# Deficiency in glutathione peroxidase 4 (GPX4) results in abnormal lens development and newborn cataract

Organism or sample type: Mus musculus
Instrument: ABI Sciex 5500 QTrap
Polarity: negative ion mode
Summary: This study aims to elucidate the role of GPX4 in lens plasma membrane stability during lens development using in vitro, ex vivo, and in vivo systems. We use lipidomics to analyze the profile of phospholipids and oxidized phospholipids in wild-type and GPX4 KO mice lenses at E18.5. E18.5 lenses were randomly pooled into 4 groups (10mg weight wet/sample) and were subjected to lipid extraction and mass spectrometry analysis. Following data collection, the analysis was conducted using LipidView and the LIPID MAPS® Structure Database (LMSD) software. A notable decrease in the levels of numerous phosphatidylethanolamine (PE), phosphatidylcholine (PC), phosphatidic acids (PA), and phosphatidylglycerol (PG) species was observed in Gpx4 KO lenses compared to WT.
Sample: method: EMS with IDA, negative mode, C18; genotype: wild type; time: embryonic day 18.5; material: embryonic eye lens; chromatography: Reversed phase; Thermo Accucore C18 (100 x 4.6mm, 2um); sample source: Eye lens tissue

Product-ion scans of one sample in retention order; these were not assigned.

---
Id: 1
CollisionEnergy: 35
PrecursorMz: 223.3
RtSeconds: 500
mz: [223.7, 223.3, 207.2, 203.1, 202.4, 194.8, 182.4, 178.3, 162.5, 159.3, 158.3, 155.3, 154.4, 152.0, 120.3, 118.4, 116.4, 108.4]
intensity: [45, 159, 34, 102, 675, 102, 999, 483, 153, 68, 551, 96, 148, 57, 96, 51, 488, 57]

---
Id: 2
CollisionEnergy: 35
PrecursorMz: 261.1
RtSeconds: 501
mz: [261.5, 241.5, 240.3, 220.3, 216.1, 215.4, 214.5, 213.5, 200.5, 192.2, 190.4, 176.3, 172.3, 157.4, 156.5, 155.3, 154.2, 138.4, 132.1]
intensity: [23, 25, 170, 63, 26, 70, 999, 34, 23, 33, 25, 23, 30, 22, 91, 55, 142, 31, 38]

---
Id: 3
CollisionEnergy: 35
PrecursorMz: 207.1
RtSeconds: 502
mz: [204.2, 191.6, 186.5, 178.9, 178.1, 166.9, 166.3, 163.1, 162.3, 158.2, 146.2, 142.3, 136.3, 134.4, 118.4, 116.2]
intensity: [185, 164, 506, 96, 41, 103, 568, 27, 999, 68, 144, 205, 123, 192, 219, 281]

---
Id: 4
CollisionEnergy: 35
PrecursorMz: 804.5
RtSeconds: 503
mz: [804.8, 764.8, 694.3, 660.6, 640.7, 591.5, 588.5, 572.6, 560.6, 550.7, 538.4, 510.5, 486.3, 483.5, 456.6, 452.5, 434.4, 417.6, 400.3, 386.7, 380.5, 378.5, 370.3, 346.7, 330.4, 306.7, 298.3, 260.6]
intensity: [999, 500, 346, 269, 442, 230, 230, 307, 288, 230, 519, 250, 250, 230, 269, 250, 230, 577, 692, 192, 269, 634, 423, 403, 634, 346, 230, 577]

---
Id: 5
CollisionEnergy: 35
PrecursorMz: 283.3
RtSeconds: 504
mz: [283.5, 264.6, 262.4, 262.0, 242.4, 222.8, 222.3, 219.2, 216.4, 214.3, 212.6, 210.8, 202.0, 194.5, 180.4, 178.4, 176.9, 174.6, 166.4, 160.1, 158.2, 156.6, 152.4, 138.0]
intensity: [263, 368, 342, 302, 289, 53, 578, 26, 999, 197, 118, 39, 26, 880, 131, 421, 92, 302, 184, 79, 171, 434, 210, 53]

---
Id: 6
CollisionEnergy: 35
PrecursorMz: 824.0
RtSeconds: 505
mz: [823.8, 785.5, 783.8, 703.6, 667.5, 657.6, 654.6, 639.7, 569.6, 559.6, 551.5, 513.6, 502.3, 486.4, 485.4, 476.6, 473.5, 467.4, 462.2, 447.2, 445.5, 440.5, 426.2, 392.4, 387.5, 349.3, 335.3, 298.0]
intensity: [680, 383, 659, 531, 574, 383, 446, 999, 425, 680, 340, 468, 468, 659, 425, 510, 383, 361, 510, 425, 425, 510, 383, 638, 383, 340, 553, 446]

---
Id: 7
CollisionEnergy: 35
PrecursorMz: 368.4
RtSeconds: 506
mz: [352.8, 348.5, 328.7, 323.7, 284.2, 254.1, 253.9, 184.2, 150.2, 131.1, 130.3]
intensity: [784, 376, 21, 32, 32, 107, 21, 107, 64, 54, 999]

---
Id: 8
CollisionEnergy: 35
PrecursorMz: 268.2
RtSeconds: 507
mz: [247.3, 239.2, 227.7, 227.0, 224.3, 221.2, 217.1, 205.8, 200.7, 186.5, 183.4, 175.0, 174.5, 171.7, 171.3, 159.1, 155.6]
intensity: [439, 121, 500, 394, 363, 91, 76, 272, 999, 272, 560, 242, 212, 726, 227, 91, 575]

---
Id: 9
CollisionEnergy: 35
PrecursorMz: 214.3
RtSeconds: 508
mz: [214.3, 198.2, 157.1, 156.3, 155.4]
intensity: [171, 31, 25, 64, 999]

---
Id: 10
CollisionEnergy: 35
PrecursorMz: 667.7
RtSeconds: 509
mz: [667.5, 647.7, 627.6, 607.5, 587.6, 523.6, 477.4, 463.5, 459.4, 454.9, 453.8, 439.6, 423.4, 415.3, 414.5, 413.4, 390.5, 383.5, 364.9, 355.5, 351.3, 350.6, 334.4, 330.4, 298.4, 281.8, 162.5, 118.2]
intensity: [999, 196, 212, 152, 116, 124, 96, 180, 140, 108, 96, 204, 100, 108, 112, 96, 188, 140, 144, 136, 108, 104, 128, 328, 96, 112, 248, 112]

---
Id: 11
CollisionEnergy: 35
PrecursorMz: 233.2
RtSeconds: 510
mz: [233.5, 214.2, 212.5, 204.3, 192.6, 192.2, 186.2, 184.4, 166.6, 144.0]
intensity: [236, 999, 170, 434, 113, 85, 141, 113, 113, 132]

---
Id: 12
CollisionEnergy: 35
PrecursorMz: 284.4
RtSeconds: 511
mz: [284.3, 266.2, 264.4, 256.5, 246.9, 244.4, 243.8, 240.4, 236.1, 224.3, 220.6, 217.4, 216.1, 202.5, 200.4, 196.3, 192.3, 182.5, 180.5, 178.2, 162.2, 161.0, 160.4, 156.6, 154.3]
intensity: [999, 117, 434, 136, 52, 480, 13, 52, 39, 58, 480, 214, 396, 149, 71, 52, 97, 65, 259, 78, 19, 13, 117, 156, 91]

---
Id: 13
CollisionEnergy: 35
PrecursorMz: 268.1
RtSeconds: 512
mz: [247.4, 240.5, 227.8, 227.0, 223.5, 221.6, 211.6, 201.9, 201.3, 200.4, 199.2, 197.7, 174.5, 171.1, 165.3, 155.2]
intensity: [879, 280, 80, 620, 260, 300, 320, 160, 380, 540, 559, 240, 999, 839, 639, 240]

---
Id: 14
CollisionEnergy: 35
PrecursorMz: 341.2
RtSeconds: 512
mz: [322.4, 320.4, 300.3, 294.7, 280.4, 260.2, 257.2, 256.3, 254.5, 252.1, 241.1, 238.4, 236.4, 234.8, 234.2, 232.3, 216.4, 208.3, 196.5, 190.8, 186.0, 180.8, 168.5, 162.4, 154.3, 150.5, 118.4]
intensity: [52, 636, 538, 74, 414, 43, 27, 99, 63, 38, 22, 999, 405, 25, 36, 184, 379, 36, 388, 40, 27, 87, 54, 130, 139, 36, 204]

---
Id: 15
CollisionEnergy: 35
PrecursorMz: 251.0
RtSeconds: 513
mz: [232.6, 230.5, 222.5, 222.1, 214.7, 210.5, 209.9, 207.9, 206.6, 206.1, 202.3, 190.8, 190.3, 186.3, 182.4, 178.5, 174.3, 170.8, 166.2, 146.4, 120.4, 118.1, 116.1, 102.5]
intensity: [73, 999, 146, 44, 219, 372, 44, 22, 124, 109, 277, 29, 569, 533, 372, 153, 95, 102, 87, 299, 226, 73, 146, 95]

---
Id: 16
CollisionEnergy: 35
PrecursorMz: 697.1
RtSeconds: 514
mz: [696.8, 656.8, 636.6, 572.6, 550.4, 536.6, 512.6, 510.4, 496.4, 492.5, 472.4, 459.1, 456.5, 452.5, 450.4, 448.0, 444.5, 440.4, 428.3, 422.3, 420.5, 412.4, 392.5, 378.3, 374.6, 340.3, 336.3, 309.5]
intensity: [999, 213, 213, 123, 112, 152, 247, 129, 135, 309, 241, 118, 118, 163, 202, 202, 180, 163, 146, 163, 146, 118, 146, 168, 118, 118, 163, 118]

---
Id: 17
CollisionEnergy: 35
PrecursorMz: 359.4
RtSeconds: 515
mz: [359.8, 356.5, 342.8, 339.4, 338.5, 331.0, 319.5, 318.3, 317.0, 312.6, 310.4, 299.3, 298.3, 295.2, 290.5, 274.4, 274.0, 270.8, 255.5, 254.1, 185.4, 171.5]
intensity: [999, 205, 43, 188, 222, 17, 350, 632, 68, 572, 248, 572, 401, 43, 256, 282, 60, 26, 367, 333, 615, 290]

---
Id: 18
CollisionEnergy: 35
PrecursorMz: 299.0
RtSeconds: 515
mz: [299.4, 278.4, 258.3, 254.2, 238.4, 234.4, 232.3, 218.4, 215.4, 214.4, 210.4, 197.2, 196.3, 194.4, 192.5, 184.4, 154.8, 154.2]
intensity: [40, 145, 119, 48, 999, 50, 45, 52, 64, 69, 52, 26, 814, 67, 45, 62, 62, 340]

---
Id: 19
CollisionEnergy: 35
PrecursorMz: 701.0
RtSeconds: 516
mz: [700.8, 682.6, 680.5, 660.5, 640.6, 620.4, 600.7, 574.6, 540.6, 538.3, 536.5, 532.5, 516.7, 512.6, 490.5, 472.6, 468.4, 466.3, 442.3, 432.5, 412.7, 404.2, 386.6, 376.6, 372.3, 362.5, 346.4, 324.3]
intensity: [571, 342, 457, 685, 400, 400, 457, 400, 628, 999, 342, 314, 371, 514, 485, 400, 342, 457, 314, 428, 599, 314, 428, 657, 628, 428, 400, 371]

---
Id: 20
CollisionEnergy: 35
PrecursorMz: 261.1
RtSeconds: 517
mz: [240.5, 220.5, 215.5, 214.6, 200.2, 196.3, 192.4, 176.7, 156.2, 155.2, 154.3, 136.1, 130.3]
intensity: [153, 128, 47, 999, 27, 57, 31, 70, 45, 29, 280, 22, 22]

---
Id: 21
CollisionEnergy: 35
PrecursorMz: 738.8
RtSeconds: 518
mz: [738.8, 718.9, 698.8, 678.6, 658.7, 638.7, 598.6, 594.6, 578.6, 572.6, 534.6, 514.4, 512.6, 494.4, 490.6, 476.5, 474.4, 470.4, 468.2, 466.6, 454.4, 446.4, 414.4, 406.4, 398.4, 378.4, 306.4, 300.2]
intensity: [999, 527, 212, 358, 320, 228, 168, 201, 282, 201, 299, 342, 299, 527, 244, 250, 228, 168, 293, 261, 310, 320, 244, 168, 168, 179, 168, 163]

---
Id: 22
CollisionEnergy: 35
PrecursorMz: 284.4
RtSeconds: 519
mz: [284.3, 264.4, 256.3, 246.2, 244.4, 224.6, 223.2, 221.3, 220.4, 216.3, 204.5, 199.3, 186.2, 184.3, 180.4, 178.4, 166.2, 154.3, 152.3, 128.2]
intensity: [999, 334, 39, 35, 408, 91, 39, 104, 48, 234, 39, 43, 30, 17, 143, 52, 35, 65, 156, 17]

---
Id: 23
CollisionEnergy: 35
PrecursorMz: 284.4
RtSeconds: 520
mz: [284.4, 266.8, 264.5, 264.1, 244.4, 239.8, 236.4, 236.0, 224.3, 220.8, 220.2, 216.3, 214.5, 204.4, 200.5, 198.4, 196.4, 184.4, 180.3, 179.1, 160.7, 152.4, 136.1]
intensity: [999, 19, 234, 88, 544, 25, 38, 38, 117, 57, 13, 88, 35, 76, 136, 76, 88, 63, 92, 13, 38, 92, 51]

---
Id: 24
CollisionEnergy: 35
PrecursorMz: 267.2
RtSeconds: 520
mz: [248.4, 246.3, 226.3, 222.5, 216.3, 207.1, 206.3, 202.7, 198.2, 196.4, 190.2, 184.4, 182.2, 180.4, 178.1, 163.0, 150.3, 136.5, 118.4, 114.1, 110.4]
intensity: [102, 999, 333, 205, 371, 90, 294, 141, 410, 77, 102, 102, 333, 115, 461, 77, 77, 397, 115, 102, 77]

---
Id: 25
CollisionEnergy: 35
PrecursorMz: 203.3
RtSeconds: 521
mz: [203.2, 184.4, 182.4, 175.0, 162.2, 158.4, 156.4, 154.3, 144.3, 141.1, 134.1, 132.5, 122.2, 116.2, 112.1, 106.3]
intensity: [95, 723, 808, 38, 152, 105, 190, 352, 57, 114, 133, 57, 133, 999, 133, 86]

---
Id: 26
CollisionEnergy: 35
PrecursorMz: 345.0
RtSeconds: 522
mz: [324.4, 316.4, 304.4, 298.5, 284.4, 280.5, 278.3, 264.4, 260.0, 256.5, 244.3, 240.4, 239.4, 238.4, 234.3, 228.6, 218.3, 212.7, 196.3, 192.2, 171.4, 154.1]
intensity: [281, 48, 392, 304, 151, 24, 20, 73, 27, 27, 29, 52, 52, 999, 23, 20, 24, 49, 448, 29, 220, 49]

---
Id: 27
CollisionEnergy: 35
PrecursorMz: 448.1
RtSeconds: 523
mz: [431.5, 427.4, 419.3, 407.3, 403.5, 387.4, 385.5, 381.5, 367.4, 364.6, 363.5, 361.5, 359.3, 347.3, 343.3, 339.6, 327.3, 325.3, 323.4, 321.2, 317.4, 307.5, 304.1, 303.6, 301.7, 274.4, 251.4, 230.4]
intensity: [192, 547, 369, 233, 328, 465, 233, 205, 383, 383, 999, 287, 164, 383, 369, 192, 150, 410, 520, 246, 506, 356, 369, 533, 451, 493, 260, 137]

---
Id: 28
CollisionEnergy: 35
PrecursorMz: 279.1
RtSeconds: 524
mz: [279.2, 258.4, 239.7, 238.3, 234.5, 232.3, 220.4, 218.4, 214.3, 210.6, 210.3, 200.1, 195.0, 194.5, 192.3, 190.3, 188.4, 170.6, 169.0, 167.0, 154.4, 146.3, 142.0]
intensity: [78, 999, 36, 614, 100, 557, 100, 471, 207, 93, 178, 100, 29, 128, 86, 178, 150, 378, 21, 21, 257, 221, 43]

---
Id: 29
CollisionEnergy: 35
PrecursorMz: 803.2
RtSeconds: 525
mz: [762.8, 722.6, 682.7, 642.6, 638.6, 634.6, 622.6, 602.6, 598.7, 594.5, 578.5, 558.6, 550.5, 542.5, 538.5, 518.6, 498.5, 472.5, 470.5, 468.6, 448.4, 430.3, 416.5, 379.6, 370.4, 342.8, 332.4, 304.4]
intensity: [548, 826, 490, 644, 807, 528, 692, 500, 778, 567, 730, 922, 576, 567, 999, 624, 596, 480, 528, 509, 519, 548, 615, 548, 471, 615, 490, 788]

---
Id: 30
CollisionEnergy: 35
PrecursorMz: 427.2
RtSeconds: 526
mz: [408.5, 406.4, 386.4, 380.8, 366.7, 366.4, 358.3, 346.4, 342.3, 338.4, 326.2, 322.2, 318.4, 302.1, 298.1, 282.4, 274.2, 262.3, 182.2, 124.3]
intensity: [97, 827, 999, 97, 204, 741, 54, 623, 473, 376, 322, 54, 591, 355, 236, 258, 161, 107, 172, 226]

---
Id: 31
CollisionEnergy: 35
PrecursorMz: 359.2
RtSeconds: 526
mz: [357.1, 338.4, 330.8, 318.5, 316.5, 314.5, 310.4, 298.4, 294.4, 290.2, 278.3, 274.3, 270.5, 254.3, 240.2, 234.6, 232.4, 196.8]
intensity: [53, 759, 43, 999, 303, 255, 149, 664, 112, 64, 149, 260, 122, 659, 64, 170, 143, 48]

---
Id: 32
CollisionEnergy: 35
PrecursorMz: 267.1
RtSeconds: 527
mz: [248.4, 247.0, 246.3, 238.5, 226.4, 222.8, 221.1, 216.3, 208.5, 206.9, 206.4, 202.6, 202.1, 199.0, 198.4, 190.2, 182.4, 180.6, 178.9, 178.3, 170.1, 168.2, 162.3, 160.3, 154.5, 138.2, 137.0, 116.2]
intensity: [108, 33, 516, 200, 999, 291, 83, 250, 283, 33, 125, 125, 92, 25, 291, 42, 491, 275, 158, 358, 133, 50, 316, 117, 125, 33, 42, 216]

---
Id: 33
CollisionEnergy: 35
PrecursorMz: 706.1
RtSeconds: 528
mz: [705.7, 685.6, 645.5, 625.6, 585.8, 541.4, 537.2, 521.4, 501.4, 499.6, 461.5, 451.6, 448.3, 433.4, 408.6, 391.5, 371.4, 369.6, 368.6, 366.4, 365.6, 345.7, 335.5, 329.7, 328.4, 323.1, 320.3, 300.3]
intensity: [999, 514, 495, 369, 359, 310, 320, 456, 504, 291, 369, 252, 437, 310, 291, 310, 446, 349, 378, 291, 252, 320, 242, 349, 252, 252, 271, 359]

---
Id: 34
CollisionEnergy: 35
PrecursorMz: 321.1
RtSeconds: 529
mz: [303.2, 300.4, 292.5, 280.5, 280.1, 272.0, 260.3, 258.5, 256.7, 254.4, 244.1, 242.0, 240.4, 236.4, 232.2, 216.3, 214.4, 212.8, 196.4, 194.2, 192.3, 186.2, 176.4, 166.3, 164.2, 142.3, 132.2, 126.2]
intensity: [28, 999, 73, 63, 70, 24, 369, 104, 101, 94, 31, 63, 261, 470, 296, 146, 63, 42, 139, 24, 77, 28, 104, 59, 84, 70, 21, 49]

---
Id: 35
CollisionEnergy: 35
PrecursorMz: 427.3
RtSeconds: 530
mz: [406.4, 386.5, 366.5, 346.4, 344.5, 342.3, 326.8, 322.3, 306.2, 264.8]
intensity: [695, 565, 847, 999, 522, 217, 65, 500, 65, 196]

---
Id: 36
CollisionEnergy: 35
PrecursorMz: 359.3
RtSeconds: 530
mz: [338.5, 320.2, 318.6, 316.5, 312.7, 310.3, 299.1, 298.2, 297.8, 290.7, 290.2, 278.5, 256.3, 254.4, 232.2, 226.1, 214.7, 214.2, 212.3, 202.0, 194.2, 189.0, 185.2, 170.0]
intensity: [999, 341, 758, 430, 177, 303, 89, 796, 63, 51, 152, 291, 89, 796, 164, 152, 505, 152, 303, 51, 152, 51, 177, 367]

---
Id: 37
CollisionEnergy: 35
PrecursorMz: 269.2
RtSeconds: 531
mz: [248.4, 240.7, 228.4, 224.5, 220.4, 208.4, 204.4, 200.1, 184.4, 183.1, 180.7, 178.0, 165.0, 164.3, 160.5, 144.4, 136.2, 116.2, 110.3]
intensity: [999, 176, 866, 141, 204, 457, 204, 274, 77, 162, 113, 42, 274, 232, 267, 303, 84, 218, 113]

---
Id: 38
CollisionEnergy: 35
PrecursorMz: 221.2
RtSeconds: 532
mz: [200.1, 192.5, 180.7, 180.1, 176.6, 172.2, 160.5, 156.8, 156.2, 155.2, 154.3, 148.2, 136.2, 116.1, 104.0]
intensity: [373, 277, 120, 96, 217, 229, 541, 253, 530, 84, 999, 168, 168, 180, 96]

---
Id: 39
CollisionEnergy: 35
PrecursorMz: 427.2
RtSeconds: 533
mz: [406.4, 386.4, 346.3, 342.4, 320.5, 318.2, 310.0, 306.3, 304.5, 300.4, 298.4, 284.2]
intensity: [982, 500, 999, 327, 551, 655, 258, 103, 775, 810, 500, 517]

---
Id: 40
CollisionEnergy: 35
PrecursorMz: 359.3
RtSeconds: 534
mz: [356.5, 342.3, 340.3, 338.5, 318.5, 314.7, 312.7, 310.2, 298.4, 294.6, 272.1, 256.2, 254.3, 240.8, 226.2]
intensity: [484, 64, 107, 290, 999, 21, 43, 129, 644, 322, 32, 75, 430, 21, 430]

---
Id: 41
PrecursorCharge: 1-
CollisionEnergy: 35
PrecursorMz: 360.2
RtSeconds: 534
mz: [357.6, 343.6, 341.7, 299.3, 259.2, 251.3, 232.3, 201.2]
intensity: [999, 555, 69, 236, 42, 139, 222, 278]

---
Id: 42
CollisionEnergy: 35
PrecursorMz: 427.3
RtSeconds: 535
mz: [406.4, 386.6, 378.3, 366.7, 346.4, 344.9, 342.5, 340.4, 326.5, 323.0, 318.4, 306.1, 302.4, 300.4, 298.4, 282.2]
intensity: [999, 440, 40, 420, 500, 180, 899, 160, 620, 180, 639, 160, 380, 500, 480, 100]

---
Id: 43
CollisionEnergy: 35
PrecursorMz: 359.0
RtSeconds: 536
mz: [340.4, 339.8, 338.4, 318.4, 314.3, 312.8, 310.3, 299.1, 298.3, 294.2, 278.3, 270.2, 257.9, 254.3, 250.2, 206.3]
intensity: [30, 75, 999, 947, 30, 68, 150, 45, 669, 105, 300, 225, 30, 767, 135, 53]

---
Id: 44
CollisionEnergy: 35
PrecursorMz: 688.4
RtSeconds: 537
mz: [688.6, 670.5, 668.7, 628.6, 624.8, 594.4, 570.7, 567.7, 548.4, 485.0, 482.4, 472.8, 464.4, 455.8, 420.5, 416.5, 402.6, 397.5, 390.2, 380.4, 368.4, 348.3, 328.4, 325.4, 318.3, 308.4, 302.5, 300.7]
intensity: [260, 66, 172, 207, 66, 85, 75, 66, 119, 75, 69, 999, 78, 75, 69, 75, 141, 69, 85, 85, 81, 88, 88, 75, 94, 94, 91, 75]

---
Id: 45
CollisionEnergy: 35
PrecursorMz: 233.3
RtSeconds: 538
mz: [233.4, 215.3, 214.3, 212.3, 204.8, 204.2, 192.3, 186.5, 164.4, 156.3, 148.3, 136.1, 116.4]
intensity: [672, 93, 999, 103, 308, 140, 364, 299, 355, 93, 224, 112, 93]

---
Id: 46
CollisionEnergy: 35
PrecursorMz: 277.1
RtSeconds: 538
mz: [277.3, 256.5, 248.6, 236.3, 232.3, 228.7, 217.5, 216.4, 214.4, 212.4, 210.9, 196.3, 193.6, 193.0, 192.3, 190.6, 172.4, 170.2, 164.5, 160.1, 152.6, 132.3]
intensity: [110, 555, 88, 445, 66, 55, 126, 220, 49, 154, 38, 82, 165, 406, 999, 99, 132, 44, 55, 44, 104, 82]

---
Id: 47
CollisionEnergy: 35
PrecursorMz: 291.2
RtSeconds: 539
mz: [270.2, 262.9, 251.2, 250.4, 244.2, 234.2, 230.3, 222.4, 210.3, 208.4, 206.6, 204.3, 202.5, 187.1, 186.4, 180.3, 176.3, 166.3, 164.3, 162.1, 148.2, 140.4, 122.5, 118.0]
intensity: [513, 124, 49, 140, 27, 227, 313, 65, 227, 113, 232, 324, 32, 59, 999, 146, 227, 292, 27, 22, 32, 32, 38, 27]

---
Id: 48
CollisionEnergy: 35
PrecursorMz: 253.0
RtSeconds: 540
mz: [234.6, 232.4, 224.2, 214.4, 212.3, 205.8, 204.3, 192.3, 188.3, 186.2, 184.9, 172.4, 170.5, 168.5, 166.4, 162.2, 148.2, 146.3, 144.4, 116.2]
intensity: [234, 999, 54, 108, 261, 36, 935, 72, 306, 36, 81, 171, 72, 189, 567, 270, 63, 54, 396, 234]

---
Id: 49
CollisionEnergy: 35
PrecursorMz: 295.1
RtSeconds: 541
mz: [276.3, 274.5, 266.5, 254.3, 250.4, 234.3, 230.3, 228.2, 225.1, 214.5, 212.3, 210.4, 208.2, 206.5, 198.7, 196.1, 190.4, 178.3, 170.4, 168.2, 164.3, 162.5, 132.1]
intensity: [352, 999, 611, 783, 266, 518, 935, 79, 50, 137, 259, 108, 22, 439, 252, 22, 101, 173, 381, 58, 165, 252, 72]

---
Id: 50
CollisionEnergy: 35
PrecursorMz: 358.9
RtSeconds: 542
mz: [340.4, 338.4, 318.4, 316.4, 314.5, 312.6, 310.5, 302.2, 298.3, 294.3, 292.2, 290.1, 278.5, 274.4, 272.4, 271.1, 258.1, 254.3, 252.1, 250.4, 244.2, 238.1, 232.2, 230.4, 226.4, 214.5, 204.2, 194.4]
intensity: [114, 965, 999, 307, 99, 102, 219, 40, 704, 37, 26, 26, 153, 372, 156, 34, 37, 616, 34, 74, 23, 34, 179, 91, 94, 125, 31, 94]

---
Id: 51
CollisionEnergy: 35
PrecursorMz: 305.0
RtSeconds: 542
mz: [284.4, 264.8, 264.4, 260.5, 256.5, 244.4, 240.3, 239.6, 236.9, 236.2, 224.2, 220.7, 220.1, 218.5, 216.4, 208.3, 205.0, 200.3, 199.2, 198.2, 195.0, 182.2, 180.5, 178.2, 172.4, 156.4, 154.3, 151.8]
intensity: [619, 70, 850, 290, 140, 999, 510, 150, 80, 709, 330, 450, 600, 320, 410, 140, 210, 510, 60, 220, 40, 140, 280, 150, 320, 290, 639, 60]
